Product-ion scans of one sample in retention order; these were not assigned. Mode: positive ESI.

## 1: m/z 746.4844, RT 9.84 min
99.079 / 1%; 117.089 / 2%; 123.040 / 3%; 133.084 / 3%; 137.055 / 2%; 157.120 / 2%; 175.130 / 2%; 177.108 / 2%; 179.065 / 1%; 181.081 / 3%; 195.097 / 2%; 197.074 / 2%; 209.075 / 2%; 223.087 / 1%; 237.107 / 1%; 255.112 / 1%; 311.139 / 1%; 329.150 / 2%; 385.179 / 1%; 439.275 / 1%; 743.578 / 1%; 746.481 / 100%

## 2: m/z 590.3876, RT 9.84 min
123.040 / 8%; 137.056 / 3%; 181.079 / 5%; 183.059 / 2%; 195.095 / 2%; 197.074 / 5%; 209.077 / 3%; 211.089 / 3%; 237.106 / 2%; 251.118 / 2%; 253.138 / 3%; 255.115 / 3%; 329.151 / 4%; 389.242 / 3%; 447.286 / 4%; 505.323 / 2%; 563.365 / 3%; 587.492 / 9%; 587.532 / 9%; 588.489 / 5%; 588.539 / 4%; 590.387 / 100%

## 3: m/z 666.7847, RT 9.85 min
123.039 / 100%; 137.055 / 49%; 157.120 / 36%; 175.129 / 38%; 179.064 / 32%; 181.081 / 61%; 197.075 / 45%; 209.076 / 51%; 211.091 / 36%; 223.090 / 40%; 237.107 / 36%; 323.142 / 37%; 329.150 / 40%; 341.149 / 32%; 389.243 / 49%; 410.248 / 35%; 447.285 / 53%; 505.326 / 41%; 621.405 / 39%; 663.092 / 61%; 663.425 / 99%; 663.760 / 44%

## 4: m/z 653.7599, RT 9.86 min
115.074 / 2%; 117.089 / 3%; 123.040 / 3%; 137.054 / 2%; 157.119 / 1%; 175.132 / 1%; 181.079 / 2%; 195.097 / 2%; 197.074 / 2%; 209.075 / 2%; 223.087 / 1%; 237.106 / 2%; 253.100 / 1%; 255.115 / 2%; 295.145 / 2%; 389.243 / 2%; 405.235 / 1%; 447.282 / 3%; 505.323 / 2%; 563.364 / 2%; 621.405 / 2%; 653.758 / 100%

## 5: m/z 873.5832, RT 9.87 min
99.080 / 1%; 115.074 / 1%; 117.088 / 1%; 123.039 / 1%; 157.118 / 1%; 175.129 / 1%; 186.120 / 1%; 197.076 / 1%; 215.141 / 1%; 233.171 / 1%; 389.242 / 2%; 447.285 / 2%; 505.328 / 2%; 563.364 / 2%; 621.405 / 2%; 679.445 / 2%; 680.448 / 1%; 737.486 / 2%; 795.524 / 1%; 796.526 / 1%; 853.565 / 1%; 873.582 / 100%

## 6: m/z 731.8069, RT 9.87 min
89.059 / 1%; 99.078 / 2%; 115.074 / 1%; 117.089 / 3%; 123.039 / 3%; 133.083 / 2%; 137.053 / 1%; 157.120 / 1%; 175.129 / 2%; 177.109 / 1%; 179.100 / 1%; 181.079 / 2%; 195.095 / 2%; 197.076 / 2%; 233.170 / 1%; 255.115 / 1%; 329.148 / 1%; 369.182 / 1%; 385.176 / 2%; 563.358 / 1%; 729.568 / 1%; 731.805 / 100%

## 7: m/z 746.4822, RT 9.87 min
89.058 / 2%; 115.073 / 1%; 117.088 / 2%; 123.039 / 5%; 133.083 / 2%; 137.055 / 2%; 165.095 / 1%; 175.130 / 2%; 177.109 / 2%; 181.080 / 2%; 195.097 / 3%; 197.076 / 2%; 209.074 / 2%; 251.120 / 2%; 255.116 / 2%; 329.152 / 2%; 369.180 / 2%; 387.190 / 2%; 389.242 / 1%; 447.276 / 1%; 527.317 / 1%; 746.480 / 100%

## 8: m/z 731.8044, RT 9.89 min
87.042 / 1%; 89.057 / 1%; 99.078 / 2%; 117.089 / 2%; 123.040 / 2%; 133.083 / 2%; 137.055 / 2%; 175.128 / 1%; 181.079 / 1%; 197.073 / 2%; 209.073 / 1%; 211.089 / 1%; 253.098 / 1%; 255.114 / 1%; 295.144 / 1%; 329.150 / 2%; 369.178 / 1%; 385.175 / 1%; 389.223 / 1%; 447.278 / 2%; 729.548 / 2%; 731.803 / 100%

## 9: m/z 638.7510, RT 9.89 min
117.089 / 3%; 123.038 / 5%; 137.054 / 3%; 175.128 / 2%; 181.080 / 2%; 193.079 / 2%; 197.073 / 3%; 209.073 / 2%; 211.089 / 2%; 237.103 / 2%; 255.115 / 2%; 329.149 / 5%; 389.240 / 2%; 409.259 / 2%; 419.256 / 2%; 447.279 / 5%; 505.326 / 3%; 563.358 / 2%; 593.371 / 2%; 635.398 / 3%; 635.649 / 3%; 638.746 / 100%

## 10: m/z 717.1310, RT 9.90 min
117.088 / 3%; 123.039 / 3%; 133.083 / 2%; 137.054 / 2%; 157.117 / 1%; 175.130 / 1%; 177.107 / 1%; 181.079 / 2%; 195.096 / 2%; 197.074 / 1%; 223.088 / 1%; 237.105 / 1%; 255.116 / 2%; 329.149 / 2%; 679.444 / 1%; 714.208 / 3%; 714.459 / 3%; 714.711 / 2%; 715.451 / 2%; 715.529 / 1%; 715.565 / 2%; 717.128 / 100%

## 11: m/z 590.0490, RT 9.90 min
123.040 / 24%; 123.077 / 5%; 137.054 / 9%; 179.064 / 5%; 181.079 / 10%; 193.080 / 5%; 195.096 / 6%; 197.073 / 10%; 209.074 / 7%; 211.087 / 5%; 235.125 / 5%; 237.104 / 5%; 255.112 / 7%; 271.108 / 5%; 295.145 / 7%; 329.151 / 15%; 587.294 / 5%; 587.485 / 30%; 587.536 / 23%; 588.492 / 13%; 588.538 / 7%; 590.050 / 100%

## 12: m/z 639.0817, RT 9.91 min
117.088 / 3%; 123.039 / 4%; 123.114 / 2%; 137.054 / 2%; 181.079 / 2%; 193.079 / 1%; 195.094 / 2%; 197.074 / 3%; 209.075 / 2%; 235.126 / 2%; 237.103 / 2%; 251.120 / 2%; 255.115 / 2%; 329.150 / 2%; 389.243 / 2%; 395.244 / 1%; 419.251 / 2%; 424.259 / 2%; 447.282 / 3%; 505.324 / 2%; 621.406 / 2%; 639.079 / 100%

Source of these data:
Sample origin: Mus musculus
Instrument: maXis
Study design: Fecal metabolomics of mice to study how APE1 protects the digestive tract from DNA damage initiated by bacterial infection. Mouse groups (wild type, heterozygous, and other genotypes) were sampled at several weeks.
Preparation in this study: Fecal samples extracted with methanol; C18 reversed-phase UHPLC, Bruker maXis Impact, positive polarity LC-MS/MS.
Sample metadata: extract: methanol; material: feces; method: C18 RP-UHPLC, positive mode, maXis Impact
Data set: SEED Mouse Fecal
